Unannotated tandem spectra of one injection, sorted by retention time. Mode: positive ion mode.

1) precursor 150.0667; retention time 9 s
<pre>
mz=105.026 ab=1.00,
mz=106.033 ab=0.56,
mz=130.968 ab=0.49
</pre>

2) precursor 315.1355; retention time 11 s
<pre>
mz=105.031 ab=0.12,
mz=118.912 ab=0.02,
mz=149.057 ab=1.00,
mz=150.066 ab=0.14,
mz=235.098 ab=0.02,
mz=240.076 ab=0.02,
mz=240.886 ab=0.03
</pre>

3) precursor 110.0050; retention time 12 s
<pre>
mz=82.009 ab=1.00,
mz=83.006 ab=0.05,
mz=84.954 ab=0.05,
mz=86.988 ab=0.82,
mz=87.989 ab=0.13,
mz=96.984 ab=0.26,
mz=97.005 ab=0.07,
mz=98.010 ab=0.35,
mz=100.020 ab=0.98,
mz=102.022 ab=0.05,
mz=104.999 ab=0.76,
mz=105.145 ab=0.07,
mz=105.998 ab=0.05,
mz=110.003 ab=0.53
</pre>

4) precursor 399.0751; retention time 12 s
<pre>
mz=149.056 ab=0.22,
mz=158.927 ab=0.08,
mz=179.001 ab=0.07,
mz=197.017 ab=0.23,
mz=198.940 ab=0.07,
mz=204.930 ab=0.19,
mz=214.914 ab=0.17,
mz=215.021 ab=0.07,
mz=216.948 ab=0.14,
mz=232.926 ab=0.24,
mz=234.961 ab=0.19,
mz=249.941 ab=0.07,
mz=250.939 ab=0.36,
mz=257.979 ab=0.07,
mz=265.912 ab=0.19,
mz=285.063 ab=0.09,
mz=304.911 ab=0.07,
mz=363.385 ab=0.08,
mz=364.920 ab=0.14,
mz=371.076 ab=0.10,
mz=389.088 ab=0.17,
mz=399.074 ab=1.00
</pre>

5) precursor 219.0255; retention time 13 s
<pre>
mz=87.035 ab=0.02,
mz=117.024 ab=0.02,
mz=125.989 ab=0.02,
mz=131.019 ab=0.03,
mz=134.998 ab=0.02,
mz=149.033 ab=0.02,
mz=155.028 ab=0.04,
mz=161.027 ab=0.04,
mz=161.998 ab=0.02,
mz=167.967 ab=0.02,
mz=170.028 ab=0.05,
mz=170.998 ab=0.03,
mz=174.000 ab=0.02,
mz=177.002 ab=0.04,
mz=179.035 ab=0.03,
mz=191.036 ab=0.16,
mz=191.121 ab=0.02,
mz=200.041 ab=0.14,
mz=209.048 ab=0.13,
mz=213.002 ab=0.02,
mz=215.982 ab=0.02,
mz=219.025 ab=1.00
</pre>

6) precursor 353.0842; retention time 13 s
<pre>
mz=85.024 ab=0.12,
mz=155.027 ab=0.05,
mz=159.003 ab=0.06,
mz=173.030 ab=0.11,
mz=182.032 ab=0.13,
mz=191.038 ab=0.15,
mz=192.050 ab=0.06,
mz=200.043 ab=0.07,
mz=202.045 ab=0.06,
mz=209.042 ab=0.06,
mz=211.026 ab=0.07,
mz=219.020 ab=0.09,
mz=231.035 ab=0.07,
mz=242.058 ab=0.24,
mz=263.064 ab=0.10,
mz=264.081 ab=0.19,
mz=272.067 ab=1.00,
mz=273.070 ab=0.06,
mz=281.069 ab=0.17,
mz=283.030 ab=0.07,
mz=305.073 ab=0.07,
mz=306.070 ab=0.06
</pre>

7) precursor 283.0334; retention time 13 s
<pre>
mz=85.023 ab=0.04,
mz=144.030 ab=0.06,
mz=145.046 ab=0.06,
mz=147.036 ab=0.03,
mz=155.015 ab=0.05,
mz=161.029 ab=0.05,
mz=162.043 ab=0.03,
mz=165.036 ab=0.03,
mz=174.042 ab=0.05,
mz=183.049 ab=0.28,
mz=184.052 ab=0.03,
mz=185.027 ab=0.04,
mz=189.010 ab=0.04,
mz=191.037 ab=0.09,
mz=192.054 ab=1.00,
mz=193.055 ab=0.14,
mz=200.043 ab=0.05,
mz=201.058 ab=0.04,
mz=203.039 ab=0.06,
mz=209.047 ab=0.03,
mz=263.060 ab=0.03,
mz=279.034 ab=0.03
</pre>

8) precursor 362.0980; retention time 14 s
<pre>
mz=85.022 ab=0.08,
mz=127.035 ab=0.12,
mz=140.019 ab=0.07,
mz=145.047 ab=0.33,
mz=155.027 ab=0.10,
mz=163.064 ab=0.16,
mz=183.048 ab=0.27,
mz=185.042 ab=0.38,
mz=191.040 ab=0.30,
mz=192.054 ab=0.28,
mz=193.040 ab=0.09,
mz=200.043 ab=0.32,
mz=203.051 ab=1.00,
mz=209.051 ab=0.09,
mz=261.027 ab=0.07,
mz=263.064 ab=0.39,
mz=264.080 ab=0.07,
mz=272.067 ab=0.86,
mz=273.081 ab=0.65,
mz=279.036 ab=0.10,
mz=281.069 ab=0.36,
mz=323.090 ab=0.06
</pre>

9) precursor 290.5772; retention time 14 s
<pre>
mz=85.024 ab=0.03,
mz=127.039 ab=0.07,
mz=155.024 ab=0.02,
mz=161.028 ab=0.05,
mz=170.033 ab=0.05,
mz=182.036 ab=0.04,
mz=191.038 ab=0.18,
mz=200.043 ab=1.00,
mz=201.045 ab=0.02,
mz=209.048 ab=0.13,
mz=219.016 ab=0.02
</pre>

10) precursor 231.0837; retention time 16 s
<pre>
mz=84.956 ab=0.04,
mz=91.050 ab=0.07,
mz=105.054 ab=0.04,
mz=112.082 ab=0.06,
mz=116.961 ab=0.05,
mz=131.016 ab=0.07,
mz=151.084 ab=0.07,
mz=158.084 ab=0.06,
mz=158.935 ab=0.06,
mz=158.954 ab=0.05,
mz=171.080 ab=0.06,
mz=178.051 ab=0.05,
mz=185.034 ab=0.09,
mz=188.973 ab=0.05,
mz=189.000 ab=0.07,
mz=189.962 ab=0.04,
mz=199.009 ab=0.05,
mz=200.025 ab=0.07,
mz=208.971 ab=0.05,
mz=222.002 ab=0.04,
mz=223.144 ab=0.09,
mz=231.085 ab=1.00
</pre>

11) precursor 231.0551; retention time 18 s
<pre>
mz=107.945 ab=0.32,
mz=111.051 ab=0.50,
mz=116.066 ab=0.66,
mz=123.051 ab=0.34,
mz=131.971 ab=0.68,
mz=135.954 ab=0.55,
mz=144.955 ab=0.68,
mz=158.988 ab=0.44,
mz=162.966 ab=0.74,
mz=167.115 ab=0.45,
mz=173.997 ab=0.29,
mz=174.071 ab=0.55,
mz=181.086 ab=0.32,
mz=185.083 ab=0.42,
mz=189.970 ab=0.35,
mz=190.962 ab=1.00,
mz=195.072 ab=0.47,
mz=199.035 ab=0.37,
mz=199.061 ab=0.37,
mz=208.965 ab=0.89,
mz=213.087 ab=0.48,
mz=215.017 ab=0.34
</pre>

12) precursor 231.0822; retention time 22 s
<pre>
mz=115.033 ab=0.06,
mz=117.932 ab=0.06,
mz=132.018 ab=0.08,
mz=150.979 ab=0.06,
mz=159.978 ab=0.04,
mz=160.971 ab=0.03,
mz=167.070 ab=0.04,
mz=171.064 ab=0.16,
mz=176.055 ab=0.06,
mz=176.980 ab=0.05,
mz=184.006 ab=0.05,
mz=184.166 ab=0.04,
mz=185.085 ab=0.06,
mz=188.129 ab=0.04,
mz=190.775 ab=0.08,
mz=191.128 ab=0.06,
mz=193.944 ab=0.06,
mz=209.069 ab=0.05,
mz=210.984 ab=0.05,
mz=229.152 ab=0.04,
mz=231.081 ab=1.00
</pre>

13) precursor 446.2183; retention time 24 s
<pre>
mz=86.097 ab=0.05,
mz=132.099 ab=1.00,
mz=133.092 ab=0.05,
mz=149.061 ab=0.16,
mz=152.054 ab=0.08,
mz=176.063 ab=0.07,
mz=205.035 ab=0.06,
mz=233.077 ab=0.07,
mz=245.052 ab=0.06,
mz=248.056 ab=0.06,
mz=259.086 ab=0.06,
mz=273.099 ab=0.06,
mz=287.062 ab=0.05,
mz=298.168 ab=0.06,
mz=311.979 ab=0.05,
mz=315.122 ab=0.06,
mz=317.053 ab=0.06,
mz=334.028 ab=0.07,
mz=338.121 ab=0.06,
mz=353.008 ab=0.08,
mz=379.115 ab=0.07,
mz=403.106 ab=0.05
</pre>

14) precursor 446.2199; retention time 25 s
<pre>
mz=86.091 ab=0.10,
mz=132.099 ab=1.00,
mz=134.041 ab=0.10,
mz=149.055 ab=0.10,
mz=233.075 ab=0.09,
mz=244.937 ab=0.06,
mz=252.088 ab=0.07,
mz=257.063 ab=0.06,
mz=267.154 ab=0.07,
mz=276.162 ab=0.08,
mz=286.090 ab=0.06,
mz=289.174 ab=0.07,
mz=319.025 ab=0.08,
mz=328.948 ab=0.06,
mz=329.067 ab=0.08,
mz=337.107 ab=0.13,
mz=355.991 ab=0.08,
mz=367.072 ab=0.08,
mz=375.075 ab=0.09,
mz=390.174 ab=0.06,
mz=427.185 ab=0.07,
mz=443.333 ab=0.08
</pre>

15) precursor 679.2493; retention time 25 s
<pre>
mz=259.952 ab=0.05,
mz=305.063 ab=0.04,
mz=308.000 ab=0.04,
mz=335.097 ab=0.06,
mz=337.061 ab=0.06,
mz=337.103 ab=0.57,
mz=338.110 ab=0.10,
mz=339.115 ab=0.07,
mz=365.136 ab=1.00,
mz=366.135 ab=0.39,
mz=366.192 ab=0.04,
mz=367.149 ab=0.04,
mz=379.983 ab=0.05,
mz=383.105 ab=0.04,
mz=404.843 ab=0.05,
mz=443.956 ab=0.06,
mz=444.933 ab=0.04,
mz=514.991 ab=0.04,
mz=516.910 ab=0.04,
mz=580.162 ab=0.06,
mz=611.000 ab=0.05,
mz=649.815 ab=0.05
</pre>

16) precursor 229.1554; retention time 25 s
<pre>
mz=109.024 ab=0.07,
mz=131.968 ab=0.05,
mz=132.099 ab=0.06,
mz=142.054 ab=0.08,
mz=142.098 ab=0.05,
mz=148.060 ab=0.08,
mz=149.057 ab=0.11,
mz=181.953 ab=0.08,
mz=186.962 ab=0.04,
mz=196.081 ab=0.05,
mz=201.957 ab=0.04,
mz=210.045 ab=0.05,
mz=210.077 ab=0.05,
mz=210.148 ab=0.08,
mz=229.155 ab=1.00
</pre>

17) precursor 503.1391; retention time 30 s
<pre>
mz=161.023 ab=0.04,
mz=189.121 ab=0.03,
mz=203.051 ab=0.05,
mz=227.072 ab=0.04,
mz=233.080 ab=0.04,
mz=290.062 ab=0.04,
mz=311.140 ab=0.04,
mz=317.030 ab=0.05,
mz=323.089 ab=0.03,
mz=324.082 ab=0.05,
mz=331.105 ab=0.03,
mz=331.969 ab=0.04,
mz=340.089 ab=0.03,
mz=341.083 ab=0.25,
mz=355.087 ab=0.06,
mz=359.096 ab=0.04,
mz=366.111 ab=0.04,
mz=402.476 ab=0.04,
mz=417.103 ab=0.05,
mz=431.222 ab=0.05,
mz=480.135 ab=0.04,
mz=503.137 ab=1.00
</pre>

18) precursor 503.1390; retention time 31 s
<pre>
mz=157.024 ab=0.06,
mz=159.049 ab=0.08,
mz=161.019 ab=0.07,
mz=178.012 ab=0.04,
mz=215.989 ab=0.06,
mz=232.959 ab=0.05,
mz=267.085 ab=0.04,
mz=271.049 ab=0.09,
mz=273.065 ab=0.06,
mz=273.093 ab=0.05,
mz=280.073 ab=0.06,
mz=289.070 ab=0.05,
mz=308.915 ab=0.05,
mz=310.105 ab=0.05,
mz=327.009 ab=0.06,
mz=331.016 ab=0.05,
mz=341.083 ab=0.43,
mz=342.102 ab=0.06,
mz=361.052 ab=0.05,
mz=368.100 ab=0.05,
mz=407.052 ab=0.04,
mz=503.137 ab=1.00
</pre>

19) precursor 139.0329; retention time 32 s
<pre>
mz=95.008 ab=0.11,
mz=139.032 ab=1.00
</pre>

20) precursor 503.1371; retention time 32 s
<pre>
mz=103.036 ab=0.05,
mz=127.049 ab=0.04,
mz=149.056 ab=0.07,
mz=210.080 ab=0.03,
mz=227.096 ab=0.03,
mz=231.060 ab=0.05,
mz=244.088 ab=0.03,
mz=258.923 ab=0.03,
mz=260.063 ab=0.06,
mz=263.981 ab=0.04,
mz=274.057 ab=0.03,
mz=337.105 ab=0.04,
mz=340.071 ab=0.07,
mz=341.086 ab=0.33,
mz=384.204 ab=0.04,
mz=389.053 ab=0.04,
mz=400.116 ab=0.04,
mz=410.915 ab=0.04,
mz=411.297 ab=0.04,
mz=448.225 ab=0.05,
mz=472.224 ab=0.03,
mz=503.137 ab=1.00
</pre>

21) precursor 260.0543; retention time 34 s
<pre>
mz=97.021 ab=0.21,
mz=99.036 ab=0.16,
mz=115.036 ab=0.25,
mz=161.082 ab=0.22,
mz=174.104 ab=0.22,
mz=180.123 ab=0.28,
mz=190.997 ab=0.34,
mz=191.014 ab=0.44,
mz=192.071 ab=0.16,
mz=200.065 ab=0.17,
mz=211.142 ab=0.28,
mz=215.065 ab=0.25,
mz=216.195 ab=0.16,
mz=219.016 ab=0.24,
mz=232.077 ab=0.18,
mz=237.949 ab=0.18,
mz=260.054 ab=1.00
</pre>

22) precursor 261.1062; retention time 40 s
<pre>
mz=157.082 ab=1.00,
mz=164.925 ab=0.44,
mz=205.182 ab=0.44,
mz=214.947 ab=0.49,
mz=223.028 ab=0.41,
mz=242.062 ab=0.66,
mz=246.937 ab=0.61,
mz=255.022 ab=0.73
</pre>

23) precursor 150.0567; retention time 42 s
<pre>
mz=105.029 ab=1.00,
mz=119.045 ab=0.17,
mz=120.022 ab=0.30
</pre>

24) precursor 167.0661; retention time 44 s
<pre>
mz=84.955 ab=0.29,
mz=89.058 ab=0.05,
mz=95.046 ab=0.07,
mz=105.033 ab=0.07,
mz=120.075 ab=0.04,
mz=126.992 ab=0.06,
mz=137.019 ab=0.06,
mz=143.994 ab=0.14,
mz=151.095 ab=0.05,
mz=152.036 ab=0.08,
mz=155.033 ab=0.07,
mz=162.004 ab=0.05,
mz=167.066 ab=1.00
</pre>

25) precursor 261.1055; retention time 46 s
<pre>
mz=106.037 ab=0.05,
mz=139.071 ab=0.07,
mz=142.977 ab=0.06,
mz=153.120 ab=0.08,
mz=165.055 ab=0.08,
mz=182.997 ab=0.10,
mz=189.926 ab=0.06,
mz=197.147 ab=0.08,
mz=202.035 ab=0.11,
mz=209.061 ab=0.07,
mz=218.992 ab=0.06,
mz=221.986 ab=0.08,
mz=259.152 ab=0.06,
mz=261.109 ab=1.00
</pre>

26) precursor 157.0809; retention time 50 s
<pre>
mz=97.061 ab=0.05,
mz=106.987 ab=0.14,
mz=112.025 ab=0.06,
mz=121.101 ab=0.04,
mz=124.025 ab=0.10,
mz=124.998 ab=0.05,
mz=125.018 ab=0.03,
mz=129.025 ab=0.05,
mz=134.037 ab=0.05,
mz=135.942 ab=0.05,
mz=139.080 ab=0.03,
mz=141.043 ab=0.05,
mz=142.981 ab=0.04,
mz=146.958 ab=0.08,
mz=157.081 ab=1.00
</pre>

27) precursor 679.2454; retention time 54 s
<pre>
mz=243.941 ab=0.04,
mz=282.911 ab=0.06,
mz=291.082 ab=0.06,
mz=337.107 ab=0.55,
mz=339.105 ab=0.05,
mz=365.136 ab=1.00,
mz=366.134 ab=0.16,
mz=367.137 ab=0.04,
mz=378.068 ab=0.04,
mz=394.888 ab=0.06,
mz=412.004 ab=0.05,
mz=415.039 ab=0.04,
mz=419.798 ab=0.04,
mz=451.998 ab=0.05,
mz=459.947 ab=0.05,
mz=463.120 ab=0.05,
mz=469.084 ab=0.04,
mz=478.120 ab=0.04,
mz=481.034 ab=0.04,
mz=494.905 ab=0.06,
mz=506.477 ab=0.07,
mz=510.027 ab=0.04
</pre>

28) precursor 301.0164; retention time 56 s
<pre>
mz=83.044 ab=0.07,
mz=153.125 ab=0.04,
mz=157.079 ab=0.04,
mz=166.053 ab=0.04,
mz=176.992 ab=0.06,
mz=185.084 ab=0.05,
mz=186.085 ab=0.19,
mz=187.029 ab=0.05,
mz=187.082 ab=0.07,
mz=197.104 ab=0.06,
mz=205.033 ab=0.06,
mz=221.024 ab=0.08,
mz=221.058 ab=1.00,
mz=222.061 ab=0.21,
mz=223.063 ab=0.09,
mz=223.096 ab=0.04,
mz=239.085 ab=0.05,
mz=301.013 ab=0.23
</pre>

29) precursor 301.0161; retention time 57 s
<pre>
mz=97.064 ab=0.02,
mz=116.072 ab=0.03,
mz=141.961 ab=0.04,
mz=149.013 ab=0.03,
mz=159.036 ab=0.02,
mz=161.027 ab=0.03,
mz=163.074 ab=0.05,
mz=185.076 ab=0.07,
mz=186.088 ab=0.14,
mz=204.028 ab=0.10,
mz=207.033 ab=0.02,
mz=221.005 ab=0.03,
mz=221.059 ab=1.00,
mz=222.061 ab=0.24,
mz=223.055 ab=0.16,
mz=255.143 ab=0.02,
mz=259.053 ab=0.02,
mz=259.244 ab=0.02,
mz=263.220 ab=0.02,
mz=265.137 ab=0.03,
mz=267.091 ab=0.02,
mz=301.015 ab=0.12
</pre>

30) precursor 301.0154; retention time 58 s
<pre>
mz=97.060 ab=0.02,
mz=114.052 ab=0.03,
mz=157.087 ab=0.04,
mz=184.069 ab=0.03,
mz=185.083 ab=0.07,
mz=186.091 ab=0.16,
mz=187.032 ab=0.04,
mz=204.029 ab=0.03,
mz=215.021 ab=0.03,
mz=221.058 ab=1.00,
mz=222.060 ab=0.20,
mz=222.187 ab=0.03,
mz=223.033 ab=0.02,
mz=223.058 ab=0.18,
mz=229.049 ab=0.02,
mz=257.065 ab=0.02,
mz=301.015 ab=0.08
</pre>

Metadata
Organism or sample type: Homo sapiens
Instrument: maXis
Clinical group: healthy
Material: skin
Title: DrugMetabolism
Repository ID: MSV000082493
